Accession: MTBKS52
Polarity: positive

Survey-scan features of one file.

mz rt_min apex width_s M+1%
594.550 16.21 7.4e1 11 -
608.576 16.21 7.1e1 6 -
618.554 16.21 6.4e1 19 -
602.521 16.21 5.3e1 7 -
648.589 16.21 5.1e1 6 -
684.581 16.21 2.8e1 6 -
520.452 16.21 2.6e1 6 -
494.432 16.21 2.4e1 6 -
552.510 16.22 7.6e1 6 -
622.584 16.22 6.6e1 13 -
579.531 16.22 4.4e1 9 -
170.099 16.22 1.6e1 8 -
576.516 16.23 5.5e1 2 -
811.442 16.23 3.8e1 6 -
569.541 16.23 3.6e1 10 -
552.517 16.24 6.4e1 6 40
538.493 16.24 6.0e1 5 -
644.556 16.24 5.2e1 3 -
603.533 16.24 2.6e1 6 -
686.604 16.24 2.5e1 3 -
129.991 16.24 1.9e1 6 -
540.515 16.24 4.4e1 9 53
510.471 16.24 3.9e1 10 -
635.571 16.24 3.5e1 10 -
690.635 16.24 2.4e1 7 -
634.100 16.25 6.1e1 3 -
556.533 16.25 2.3e1 3 -
665.638 16.25 2.0e1 5 -
397.273 16.25 2.0e1 5 -
621.562 16.26 3.6e1 4 -
512.488 16.26 3.6e1 6 -
508.444 16.26 2.7e1 4 -
647.584 16.26 2.5e1 6 -
519.425 16.26 1.8e1 5 -
359.221 16.26 1.3e1 4 -
600.504 16.27 3.6e1 11 -
511.453 16.27 2.2e1 6 -
698.618 16.27 1.9e1 7 -
487.339 16.27 1.8e1 6 -
610.579 16.28 5.5e1 21 -
672.594 16.28 3.4e1 6 -
586.502 16.28 2.7e1 7 -
528.529 16.28 1.6e1 4 -
533.433 16.28 1.5e1 5 -
634.578 16.29 6.6e1 9 -
590.520 16.29 6.1e1 6 -
574.498 16.29 4.1e1 14 -
607.553 16.29 3.6e1 8 -
617.546 16.29 3.2e1 8 -
532.446 16.29 2.3e1 15 -
485.320 16.29 2.1e1 7 -
693.654 16.29 1.6e1 4 -
110.020 16.29 1.6e1 8 -
144.985 16.30 7.3e1 24 -
632.561 16.30 6.0e1 7 -
441.286 16.30 4.2e1 5 -
593.551 16.30 4.2e1 7 -
567.530 16.30 3.7e1 7 -
585.465 16.30 1.7e1 6 -
554.530 16.30 6.6e1 11 -
650.610 16.30 5.0e1 17 -
630.556 16.30 4.2e1 13 -
567.517 16.30 3.6e1 3 -
937.499 16.30 3.4e1 10 -
635.598 16.30 3.2e1 4 -
633.573 16.30 3.1e1 5 -
703.655 16.30 1.5e1 4 -
582.551 16.31 6.7e1 6 -
538.498 16.31 6.5e1 4 -
648.596 16.31 5.7e1 21 -
610.587 16.31 5.1e1 4 -
780.507 16.31 2.2e1 5 -
545.442 16.31 1.9e1 4 -
524.487 16.32 4.9e1 6 -
551.508 16.32 2.8e1 4 -
427.276 16.32 2.8e1 9 -
496.452 16.32 2.7e1 7 -
170.096 16.32 1.5e1 5 -
588.517 16.33 4.7e1 8 -
674.605 16.33 3.9e1 6 45
441.281 16.33 3.9e1 18 -
102.096 16.33 1.6e1 6 -
604.536 16.34 6.2e1 12 -
676.624 16.34 5.0e1 6 -
649.601 16.34 2.9e1 14 -
549.484 16.34 2.7e1 5 -
584.568 16.34 2.2e1 6 -
393.286 16.34 1.5e1 6 -
595.552 16.35 4.4e1 10 -
143.962 16.35 3.0e1 4 -
684.595 16.35 2.0e1 5 -
682.573 16.35 1.8e1 7 -
689.624 16.35 1.5e1 3 -
113.019 16.35 1.4e1 3 -
538.491 16.35 5.3e1 9 -
588.501 16.35 4.9e1 6 -
644.568 16.35 4.5e1 13 -
560.497 16.35 3.5e1 4 -
556.525 16.35 2.7e1 7 -
670.567 16.35 2.2e1 10 -
518.442 16.35 2.0e1 10 -
515.323 16.35 1.7e1 3 -
543.399 16.35 1.3e1 6 -
608.576 16.36 6.1e1 4 -
141.968 16.36 4.0e1 9 -
619.559 16.36 3.8e1 5 -
508.453 16.36 3.2e1 8 -
586.491 16.37 2.8e1 15 -
158.965 16.37 2.3e1 8 -
665.645 16.37 2.1e1 3 -
694.642 16.37 1.9e1 3 -
304.963 16.37 1.7e1 5 -
927.161 16.37 1.4e1 3 -
641.526 16.37 1.3e1 6 -
146.984 16.38 3.7e1 21 -
565.501 16.38 3.2e1 3 -
525.488 16.38 2.4e1 11 -
706.659 16.38 2.0e1 7 -
679.650 16.38 1.4e1 7 -
622.583 16.39 6.1e1 7 -
638.175 16.39 5.7e1 7 64
576.517 16.39 4.7e1 4 -
139.992 16.39 3.7e1 11 -
690.640 16.39 3.6e1 15 -
609.565 16.39 3.5e1 9 -
686.612 16.39 2.8e1 5 -
140.998 16.39 2.6e1 2 -
471.310 16.39 2.0e1 3 -
698.606 16.39 1.6e1 4 -
590.522 16.40 6.1e1 5 -
596.574 16.40 6.0e1 10 32
626.162 16.40 5.2e1 5 -
548.482 16.40 5.1e1 2 -
522.462 16.40 3.3e1 6 -
551.496 16.40 2.8e1 7 -
680.646 16.40 1.9e1 10 -
705.654 16.40 1.4e1 3 -
632.572 16.41 5.1e1 3 -
273.160 16.41 3.4e1 7 -
510.469 16.41 3.0e1 3 -
700.602 16.41 2.3e1 5 -
608.564 16.41 7.4e1 14 -
615.108 16.41 5.6e1 9 -
441.292 16.41 3.4e1 4 -
229.138 16.41 3.3e1 12 -
626.509 16.41 2.3e1 5 -
938.522 16.41 1.9e1 9 -
618.549 16.42 6.2e1 20 -
660.589 16.42 4.6e1 14 -
534.456 16.42 3.6e1 3 -
570.540 16.42 2.8e1 5 -
546.462 16.42 2.8e1 9 -
514.496 16.42 2.1e1 8 -
631.060 16.42 1.5e1 6 -
186.977 16.42 1.5e1 5 -
714.644 16.42 1.4e1 4 -
707.645 16.42 1.4e1 6 -
564.505 16.43 6.2e1 10 -
614.142 16.43 4.2e1 7 -
536.488 16.43 4.2e1 8 -
602.508 16.43 3.7e1 4 -
663.612 16.43 2.9e1 7 -
684.579 16.43 2.0e1 3 -
793.482 16.43 1.9e1 3 -
494.440 16.43 1.9e1 3 -
588.513 16.44 4.2e1 4 -
616.097 16.44 4.0e1 5 -
656.567 16.44 2.7e1 5 -
625.596 16.44 2.5e1 4 -
136.026 16.44 2.1e1 10 -
594.553 16.45 7.4e1 8 -
615.101 16.45 7.1e1 8 -
634.587 16.45 5.5e1 4 -
550.493 16.45 5.1e1 3 -
610.588 16.45 4.6e1 6 -
526.498 16.45 3.9e1 16 -
674.613 16.45 3.8e1 6 -
100.512 16.45 2.9e1 3 -
215.123 16.45 2.3e1 2 -
677.625 16.45 2.0e1 5 -
613.144 16.46 7.5e1 12 -
580.545 16.46 6.7e1 8 -
524.478 16.46 4.3e1 4 -
626.151 16.46 4.3e1 4 55
621.571 16.46 3.5e1 5 -
749.468 16.46 3.2e1 4 -
538.500 16.46 5.3e1 3 -
602.533 16.46 3.5e1 5 -
637.591 16.46 3.5e1 4 -
593.534 16.46 3.4e1 3 -
413.253 16.46 3.3e1 4 -
535.464 16.46 2.6e1 5 -
171.150 16.46 1.7e1 4 -
808.488 16.47 3.9e1 4 -
623.592 16.47 3.3e1 3 -
675.617 16.47 2.6e1 5 -
102.131 16.47 2.5e1 8 -
937.534 16.47 2.4e1 2 -
338.320 16.47 2.4e1 9 -
704.629 16.47 2.1e1 4 -
